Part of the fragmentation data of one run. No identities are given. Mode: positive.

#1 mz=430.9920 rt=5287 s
93.053:36 98.984:999 102.053:40 104.992:900 147.184:36 184.986:48 187.180:33 194.063:30 208.953:395 210.950:246 263.953:39 311.293:828 312.296:116 316.922:57 320.920:86 343.016:71 371.166:46 374.387:35 413.792:41 423.386:40

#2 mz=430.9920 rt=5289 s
104.987:208 209.031:95 211.053:65 237.070:247 259.190:73 269.137:65 291.232:61 305.275:50 307.257:60 311.343:999 318.917:363 319.761:84 320.958:852 331.313:54 343.183:134 346.226:116 349.051:424 370.428:84 371.251:424 372.208:105 373.151:200 388.270:50 389.170:86 395.391:55 403.384:49 412.398:143 413.416:670 414.267:168

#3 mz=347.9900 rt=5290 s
143.140:57 159.093:62 163.150:82 165.139:71 178.156:68 187.134:71 192.109:83 220.153:62 244.159:110 260.146:96 263.010:228 266.174:177 270.003:82 286.271:77 288.187:325 290.075:341 292.270:108 304.019:206 305.078:70 306.296:161 312.172:182 313.264:107 316.226:57 319.396:83 320.322:158 329.375:531 330.366:999 331.288:262

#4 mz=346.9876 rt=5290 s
95.086:186 104.992:999 123.081:243 153.017:146 161.010:182 177.014:247 196.099:161 278.330:147 286.979:683 329.244:152

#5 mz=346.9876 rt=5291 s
95.026:42 137.078:55 187.026:169 203.099:51 209.046:60 240.153:35 243.103:59 249.191:83 259.147:53 262.077:111 263.250:62 265.008:162 271.179:48 275.158:47 286.223:67 287.093:375 288.152:76 289.106:178 291.287:63 301.182:69 303.305:63 305.074:200 311.247:94 317.117:44 317.808:36 319.334:49 329.312:999 330.267:51

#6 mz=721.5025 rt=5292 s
184.073:999 185.076:175 329.232:78 355.431:96 400.993:162 432.653:78 490.547:65 690.113:63 690.357:67

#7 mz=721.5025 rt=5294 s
184.020:222 397.384:126 401.357:111 419.346:170 437.194:92 485.217:104 547.543:90 558.143:93 580.575:113 595.380:120 597.760:212 633.514:169 636.346:316 637.138:213 639.248:393 640.234:120 659.532:158 661.417:999 662.345:135 663.282:374 664.252:123 665.510:95 675.554:108 699.447:118 703.001:716 703.672:826 704.702:438 712.031:157

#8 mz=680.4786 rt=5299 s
266.133:71 309.276:111 321.249:57 508.384:82 562.288:57 571.429:57 574.293:81 577.317:61 593.406:62 595.293:311 596.137:125 598.534:161 603.571:168 606.659:62 607.589:68 617.447:70 619.580:94 620.510:374 622.363:233 623.266:97 624.545:319 635.779:56 636.485:162 637.440:62 644.780:155 661.870:163 662.578:999 663.549:976

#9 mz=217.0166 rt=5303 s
59.073:87 115.032:84 121.121:40 129.017:58 135.053:54 139.070:36 155.086:467 157.025:999 157.942:95 159.150:35 173.037:510 174.127:41 175.028:167 176.176:48 198.147:46 199.109:559 200.126:47

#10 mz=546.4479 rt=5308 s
322.107:35 383.203:37 403.251:43 441.015:64 444.518:47 446.351:43 447.383:242 458.400:39 459.379:61 461.093:224 462.141:95 464.302:91 465.222:134 475.522:37 486.466:198 487.269:147 488.216:91 489.163:65 501.658:41 502.719:87 504.472:57 505.357:49 510.439:89 511.404:65 528.451:480 529.359:999 530.399:38 538.157:81

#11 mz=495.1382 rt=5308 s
259.064:999 383.140:88 439.202:365

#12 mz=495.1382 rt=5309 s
259.029:999 383.308:34 407.358:31 413.213:68 435.398:101 437.220:35 439.268:658 476.501:82 477.416:181

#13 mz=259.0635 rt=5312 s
99.086:43 110.039:44 120.977:42 127.045:33 137.037:75 156.966:343 174.192:63 177.123:233 179.050:41 185.093:103 194.241:31 195.189:32 197.080:58 198.192:122 199.090:410 201.154:164 203.157:35 215.038:43 217.076:999 221.276:47 223.199:87 226.141:34 231.164:149 240.275:114 241.174:600 242.226:201

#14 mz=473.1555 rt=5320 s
103.075:119 104.992:80 116.967:52 195.036:724 211.092:37 237.082:454 261.188:37 271.260:38 287.995:36 294.718:37 296.941:74 310.313:46 319.859:40 361.155:319 387.402:42 391.260:42 399.191:38 417.218:999 429.866:40 435.246:40

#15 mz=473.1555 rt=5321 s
195.107:58 237.067:999 287.094:31 303.173:30 341.349:45 357.130:32 361.252:32 385.349:30 388.061:66 391.086:133 397.433:34 399.208:61 408.776:31 411.427:37 412.748:55 413.378:166 414.183:45 415.264:109 416.225:53 417.277:808 429.429:48 437.431:38 454.485:149 455.417:334 456.355:112

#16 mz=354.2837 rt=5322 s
103.037:999 175.023:483 269.113:37 280.215:37 294.272:57 336.257:208 337.242:276

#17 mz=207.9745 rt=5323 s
98.093:79 109.101:43 109.957:128 119.119:50 124.012:77 126.072:238 133.112:54 136.106:104 137.099:33 138.027:94 147.139:133 149.077:67 150.020:71 151.056:163 152.102:98 161.067:103 163.939:48 165.896:999 166.966:316 168.051:50 172.172:49 174.107:50 175.096:38 180.178:578 189.074:52 190.123:547 191.036:406

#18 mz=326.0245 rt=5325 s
98.984:120 163.034:40 197.077:31 223.994:315 224.978:580 233.035:44 249.974:126 266.005:120 266.986:999 267.010:229 267.992:72

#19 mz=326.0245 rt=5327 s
133.025:58 137.028:33 177.079:30 197.042:76 221.081:41 239.160:53 245.000:144 250.927:310 253.081:76 265.961:33 266.970:999 268.083:38 269.057:39 285.160:36 308.260:39 309.199:210 310.220:66

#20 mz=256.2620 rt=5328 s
116.054:71 123.149:41 124.139:63 137.015:99 137.956:41 149.097:36 168.203:65 175.139:54 176.139:56 181.105:43 182.187:34 183.095:48 186.085:38 192.192:31 196.148:343 197.095:138 198.194:165 212.191:75 213.251:51 214.197:113 215.131:83 220.274:85 228.196:119 238.138:999 239.143:811

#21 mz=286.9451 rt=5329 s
104.992:999 177.067:98

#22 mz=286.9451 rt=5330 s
104.908:999 136.976:31 154.912:74 177.055:67 188.991:38 197.171:33 199.088:30 205.024:200 213.171:132 225.128:57 226.221:87 227.050:142 228.137:56 228.965:199 241.185:44 243.130:83 244.056:87 244.991:54 250.136:30 251.216:56 259.288:66 268.174:127 269.112:370 270.150:115

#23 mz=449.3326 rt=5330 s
149.023:999 153.977:444 163.151:561 175.034:508 179.025:820 183.809:485 223.105:445 224.001:431 255.858:513 263.251:509 266.990:845 277.151:469 323.771:517 412.057:511 415.283:422 431.317:747

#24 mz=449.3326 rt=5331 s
85.109:87 100.106:70 141.125:194 142.088:155 289.047:138 290.173:205 291.167:223 295.245:63 308.186:104 309.179:140 343.247:80 349.260:62 361.291:116 364.122:75 365.161:107 367.167:281 371.384:71 375.343:60 387.362:62 389.206:438 390.337:170 391.180:301 405.311:99 407.228:64 413.284:132 430.696:118 431.329:999 432.325:215

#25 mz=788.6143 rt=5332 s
183.974:999 505.403:67 531.469:65 532.350:69 545.536:70 552.629:172 559.537:81 603.611:90 647.718:164 684.964:83 703.345:192 704.214:135 706.565:151 707.188:121 714.749:63 726.720:70 727.667:99 728.664:303 729.569:313 730.453:160 731.259:179 743.837:76 745.580:102 746.683:63 753.598:142 769.900:168 770.786:544 771.824:345

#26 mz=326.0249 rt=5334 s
223.978:42 224.978:191 266.005:445 266.988:999

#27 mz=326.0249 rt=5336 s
181.083:39 233.185:37 241.115:34 244.081:39 251.129:50 265.059:98 266.004:999 267.033:235 268.109:68 283.194:41 284.088:54 290.280:31 298.299:33 307.313:225 308.290:361 309.168:129

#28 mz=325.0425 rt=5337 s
123.097:43 177.094:47 179.083:40 181.021:85 193.090:83 197.164:38 209.099:52 237.209:132 242.875:110 247.187:40 249.207:40 251.188:97 253.217:66 263.141:88 264.111:114 265.008:999 266.031:251 267.152:296 268.293:46 269.159:36 279.199:35 282.130:38 283.179:117 289.284:111 297.352:51 306.245:188 307.224:933 308.287:56

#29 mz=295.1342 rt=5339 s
123.040:61 137.146:68 149.078:43 151.130:39 155.045:36 157.120:35 159.153:53 163.089:43 165.070:39 177.095:42 179.018:90 181.032:44 193.234:38 207.058:62 221.166:68 223.237:40 235.155:295 236.213:57 237.121:301 238.173:36 249.267:104 251.129:39 253.125:95 259.247:102 267.204:53 276.175:46 277.189:999 278.173:83

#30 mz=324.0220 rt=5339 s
222.976:189 238.999:67 264.002:441 264.986:999

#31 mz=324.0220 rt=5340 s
177.158:61 179.071:93 179.973:99 180.989:77 193.134:75 209.115:86 221.111:88 235.224:86 236.116:78 237.150:52 239.065:112 240.094:51 250.070:81 261.251:89 262.284:65 263.220:159 264.027:663 264.987:580 266.119:186 267.059:81 268.197:70 278.189:81 282.070:53 288.282:91 295.295:68 305.211:609 306.219:999 307.232:289

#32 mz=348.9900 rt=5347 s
109.144:54 161.126:51 187.071:113 189.076:51 195.133:80 205.109:65 235.189:64 243.005:51 247.186:63 261.274:113 264.202:68 266.978:297 279.189:48 287.115:51 289.150:482 291.083:241 293.222:87 303.308:182 305.145:68 306.251:133 307.187:220 313.295:58 321.275:81 330.307:186 331.242:999 332.138:158 339.951:73 340.759:125

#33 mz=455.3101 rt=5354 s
209.113:134 251.175:124 253.204:85 267.134:143 270.868:100 281.111:212 297.200:85 309.170:81 315.176:230 323.191:102 325.222:141 329.148:368 359.052:96 367.152:192 370.130:234 371.076:295 373.123:393 374.049:132 381.326:258 383.331:83 395.198:640 396.044:181 397.206:402 413.353:119 419.388:122 437.291:999 438.400:333 447.375:98

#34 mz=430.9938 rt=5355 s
98.984:999 104.992:802 111.886:36 159.146:32 184.985:44 196.926:31 208.952:383 210.950:238 259.063:38 311.294:788 312.298:162 315.725:42 320.919:86 343.013:86 376.377:33 387.418:32

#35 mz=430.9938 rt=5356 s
104.963:193 181.057:53 208.962:118 237.123:177 245.094:68 269.107:77 311.267:999 319.012:526 320.895:740 341.174:96 343.071:189 346.129:116 347.278:59 349.043:514 357.181:65 369.271:78 370.181:110 371.179:374 372.387:101 373.088:224 386.358:69 387.129:85 388.463:84 389.279:93 395.222:88 412.409:133 413.367:679 414.338:91

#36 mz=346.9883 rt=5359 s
123.053:87 160.959:127 162.999:104 165.152:84 175.016:81 182.856:83 187.012:100 203.011:92 205.074:104 235.203:187 237.190:118 259.267:73 261.194:106 264.863:179 271.226:72 273.200:77 283.086:89 287.177:305 289.063:208 301.230:224 302.102:128 305.065:243 311.244:103 317.259:74 318.242:72 319.353:109 329.294:999 330.293:185

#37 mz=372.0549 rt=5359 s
104.992:65 228.901:999 283.263:33 314.002:42 315.010:312

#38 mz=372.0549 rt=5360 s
283.239:58 287.105:104 289.960:57 290.966:67 312.263:38 313.249:69 313.999:999 315.027:76 354.292:71 355.207:78

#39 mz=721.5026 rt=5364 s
184.021:178 455.346:92 533.462:91 575.682:117 580.594:94 592.878:113 595.504:103 597.641:192 619.633:166 635.709:102 636.345:206 637.206:159 639.352:419 640.239:101 659.885:109 660.968:284 661.613:634 662.612:331 663.606:290 677.013:119 679.466:116 684.834:94 685.707:104 686.922:88 702.705:360 703.691:999 704.758:395 712.979:159

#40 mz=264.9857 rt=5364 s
221.992:74 222.976:999 223.978:245 224.978:30 247.241:61 264.986:797

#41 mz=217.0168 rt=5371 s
114.134:73 115.024:83 121.121:60 147.186:32 155.074:363 157.105:999 158.023:89 159.195:60 161.145:53 172.987:617 175.146:131 176.012:62 189.092:37 198.254:77 199.134:606

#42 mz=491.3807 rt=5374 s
263.246:76 270.211:108 320.978:79 327.134:119 329.204:75 335.241:75 375.353:130 385.186:118 389.278:128 403.473:82 406.254:97 406.974:63 409.033:710 410.082:71 419.320:63 429.356:130 431.262:569 432.188:155 433.276:327 434.388:69 448.442:112 450.344:77 455.356:140 459.383:84 473.436:999 474.333:304 482.342:74 483.323:111

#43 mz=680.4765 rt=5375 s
423.379:78 498.511:78 505.464:73 541.608:73 550.378:75 564.663:106 568.453:103 594.834:103 595.532:204 596.333:121 598.442:112 599.273:123 603.417:100 620.558:347 621.445:153 622.449:378 623.173:154 624.518:351 635.622:102 636.639:96 637.589:166 644.604:138 645.603:127 661.894:82 662.638:999 663.577:707 664.240:109 671.380:103

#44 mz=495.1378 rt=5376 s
259.064:999 327.076:89 383.140:326 439.202:544

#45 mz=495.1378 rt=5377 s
258.998:999 383.132:41 407.375:35 410.188:36 413.263:77 434.504:30 435.219:108 436.328:30 437.265:55 439.173:694 476.404:76 477.339:140

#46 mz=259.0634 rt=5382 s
88.974:31 109.054:38 128.099:35 147.123:72 149.040:71 156.882:582 163.110:45 171.058:49 173.000:42 174.008:82 175.083:68 176.981:196 179.045:58 184.151:41 193.091:59 199.139:138 200.042:107 201.141:65 203.072:102 213.068:112 216.033:61 216.978:999 223.115:35 224.109:92 231.144:53 240.126:341 241.090:973 242.166:257

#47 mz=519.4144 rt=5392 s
323.356:44 361.187:47 387.367:54 417.331:49 419.403:55 421.430:44 431.466:47 432.699:53 434.147:123 435.163:174 437.241:205 438.149:58 445.272:96 447.453:93 457.470:75 459.322:418 460.288:106 461.251:242 462.296:64 473.415:61 474.837:53 475.538:47 476.355:79 477.454:57 483.558:73 501.469:999 502.456:302 510.405:77

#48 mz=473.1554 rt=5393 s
103.075:85 104.992:78 135.975:31 148.068:31 195.036:646 195.099:55 197.837:37 205.955:31 209.078:46 223.975:31 227.040:51 237.082:419 261.804:35 296.943:75 360.676:35 361.156:254 417.217:999 465.520:41

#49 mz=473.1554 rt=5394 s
194.998:84 236.996:999 314.800:30 325.158:33 357.220:38 385.217:48 388.236:77 389.105:45 391.079:81 399.244:55 412.493:49 413.282:97 415.252:96 417.206:728 431.143:40 437.238:34 454.373:105 455.363:262 456.314:70

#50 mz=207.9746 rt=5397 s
100.124:112 121.884:48 123.072:164 124.977:226 126.110:230 132.017:56 136.104:34 146.917:48 148.061:354 148.974:77 150.110:115 151.063:300 161.137:64 162.020:35 163.118:89 164.083:47 165.124:92 166.016:535 166.924:187 179.152:99 180.158:336 189.157:155 190.137:999 191.031:710 193.021:145

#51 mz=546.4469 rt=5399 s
237.056:52 375.261:41 403.184:47 414.268:38 418.270:45 447.424:203 459.390:66 461.180:109 462.052:106 464.163:106 465.117:68 470.384:51 472.514:40 485.288:57 486.175:121 487.293:145 488.336:107 489.262:107 490.345:60 502.356:112 503.532:66 504.466:38 516.619:56 517.497:49 527.443:53 528.400:446 529.389:999 530.417:55

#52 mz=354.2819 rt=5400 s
102.975:999 175.037:690 269.072:46 272.062:33 273.140:37 294.223:96 295.168:41 312.236:34 318.365:41 336.289:220 337.302:410

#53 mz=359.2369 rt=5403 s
162.928:55 173.045:78 175.154:177 179.018:110 205.140:55 211.144:95 213.234:215 219.146:73 239.116:115 244.238:62 255.180:60 271.151:278 274.143:90 275.927:69 277.175:194 278.034:107 285.223:89 299.252:378 301.161:347 303.352:68 314.297:96 317.154:316 318.164:99 323.346:117 331.354:76 334.164:63 341.273:999 342.248:204

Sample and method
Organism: Homo sapiens
MS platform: LTQ Orbitrap Velos
Study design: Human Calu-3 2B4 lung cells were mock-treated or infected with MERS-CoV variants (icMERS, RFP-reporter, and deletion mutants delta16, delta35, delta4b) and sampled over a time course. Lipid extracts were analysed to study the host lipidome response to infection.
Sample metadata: material: Calu-3 2B4 cells; time: 3 hours; method: lipidomics, positive mode; treatment: MERS-CoV expressing RFP infection
Study: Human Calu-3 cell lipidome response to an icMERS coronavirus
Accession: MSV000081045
